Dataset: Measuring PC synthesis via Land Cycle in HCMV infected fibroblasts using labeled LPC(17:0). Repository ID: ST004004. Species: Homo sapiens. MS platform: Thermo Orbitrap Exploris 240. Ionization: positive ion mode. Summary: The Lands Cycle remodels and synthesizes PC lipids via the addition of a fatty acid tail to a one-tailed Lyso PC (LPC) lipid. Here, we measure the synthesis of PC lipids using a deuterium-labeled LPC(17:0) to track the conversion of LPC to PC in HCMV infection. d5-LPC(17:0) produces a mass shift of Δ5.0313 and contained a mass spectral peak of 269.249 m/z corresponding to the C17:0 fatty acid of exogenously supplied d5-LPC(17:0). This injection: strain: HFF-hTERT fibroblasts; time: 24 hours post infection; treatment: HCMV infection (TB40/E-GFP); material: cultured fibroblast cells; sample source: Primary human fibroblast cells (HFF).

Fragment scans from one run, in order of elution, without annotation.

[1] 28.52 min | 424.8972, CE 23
97.9912 24
202.0777 100
259.0502 29

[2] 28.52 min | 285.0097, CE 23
164.1421 23
184.8319 23
187.0648 25
202.0775 100
221.1434 22

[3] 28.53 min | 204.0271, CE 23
56.9685 11
62.9826 12
63.0127 11
76.0809 11
122.8656 11
135.9017 11
202.0777 74
204.0268 100

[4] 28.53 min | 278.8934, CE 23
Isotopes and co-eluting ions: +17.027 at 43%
59.0699 20
89.8927 20
202.0778 100
225.1126 22

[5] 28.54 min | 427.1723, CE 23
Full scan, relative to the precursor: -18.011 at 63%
54.0535 16
102.9498 15
133.0079 15
202.0775 84
287.9014 16
377.6806 16
427.1712 100

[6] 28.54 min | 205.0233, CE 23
88.9782 13
202.0776 36
205.0230 100

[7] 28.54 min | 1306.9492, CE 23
136.1744 24
183.9760 22
202.0780 100
870.7745 27
904.4087 29
1250.2682 32

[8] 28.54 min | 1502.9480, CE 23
184.5150 22
202.0779 100
207.0003 20
256.0367 26
276.5221 20
314.3362 21
426.0095 23
535.5510 21
539.7570 21
622.4687 23
956.6289 27
1056.5718 26
1447.1448 23

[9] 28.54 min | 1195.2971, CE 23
148.9270 27
202.0779 100
433.3077 23
602.0150 28
843.5732 25
959.8216 29
1022.5814 29
1140.8225 29

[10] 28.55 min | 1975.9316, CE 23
202.0777 100
223.0002 22
257.6001 26
296.5306 20
417.0759 22
438.6747 21
474.9062 23
545.5259 24
674.6100 26
753.5405 24

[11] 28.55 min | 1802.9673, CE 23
162.3489 24
202.0782 100
240.6586 26
350.8565 25
552.3942 29
1070.3285 30
1093.5099 27

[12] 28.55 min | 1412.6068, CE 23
309.1250 73
506.4359 77
617.8978 76
1219.0863 100

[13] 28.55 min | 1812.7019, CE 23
158.2851 17
202.0777 100
229.9692 17
466.4546 19
735.2710 19

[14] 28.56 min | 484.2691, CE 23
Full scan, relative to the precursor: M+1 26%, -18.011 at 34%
94.9607 20
116.9851 17
121.0384 21
202.0773 100
203.0814 21
375.2132 20
392.9443 20
460.7563 19
484.2742 23

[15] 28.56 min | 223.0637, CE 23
97.8896 8
202.0778 41
223.0636 100

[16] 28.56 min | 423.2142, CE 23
202.0776 62
229.9648 10
381.2931 9
389.7168 10
423.2135 100

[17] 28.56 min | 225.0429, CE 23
102.0512 30
140.1417 28
179.8885 30
202.0777 100
225.0431 96

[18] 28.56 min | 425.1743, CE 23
50.4983 17
61.7506 17
74.1463 20
97.8333 17
108.3198 20
110.6971 19
141.5060 20
147.6547 18
151.6737 21
184.3468 19
202.0774 100
203.0829 19
425.1744 67

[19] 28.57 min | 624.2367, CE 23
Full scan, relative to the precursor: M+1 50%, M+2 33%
87.8240 22
102.0501 21
133.5481 22
144.3687 21
202.0775 100
270.5578 21
295.1028 39

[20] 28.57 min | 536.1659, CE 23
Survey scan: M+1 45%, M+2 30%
90.9634 22
167.0553 28
202.0777 100
273.9312 21
281.0504 32
299.0613 100
312.1729 24
359.0287 25
415.0364 67
503.1100 35

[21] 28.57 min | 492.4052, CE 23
139.9824 21
189.1696 21
202.0776 100
275.8683 22

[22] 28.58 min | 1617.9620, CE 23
156.5424 26
177.3218 26
181.7012 26
192.3224 29
202.0777 100
206.9114 27
352.2377 26
564.3605 29
831.9149 27
1010.3998 29
1016.3294 32
1098.9508 30
1317.8237 31
1318.0369 31
1349.0646 32

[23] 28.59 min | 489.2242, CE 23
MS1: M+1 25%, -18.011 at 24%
56.9090 11
202.0779 49
280.0456 10
344.1515 10
489.2252 100

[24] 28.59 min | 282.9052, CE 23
167.8328 20
202.0776 100
203.0830 22

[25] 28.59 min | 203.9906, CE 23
58.9354 12
88.9782 14
202.0779 58
203.9908 100

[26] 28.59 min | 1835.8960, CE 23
191.0314 21
202.0773 100
205.2138 20
271.0074 26
379.3336 26
414.4170 21
535.7083 23
547.1810 20
572.1798 22
720.7815 20

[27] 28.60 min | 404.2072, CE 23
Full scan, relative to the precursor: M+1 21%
67.8877 18
167.9072 19
202.0774 100
317.2946 17

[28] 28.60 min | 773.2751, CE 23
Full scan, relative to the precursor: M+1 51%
116.8372 19
138.0943 20
148.9252 18
164.8386 20
202.0772 100
250.2705 20
577.2907 25
697.1365 21

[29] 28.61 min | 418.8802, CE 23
61.9790 18
71.0960 17
74.9390 16
173.7904 17
181.9260 20
202.0775 100
319.9400 19

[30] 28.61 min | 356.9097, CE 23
82.9152 24
202.0775 100
203.0812 24
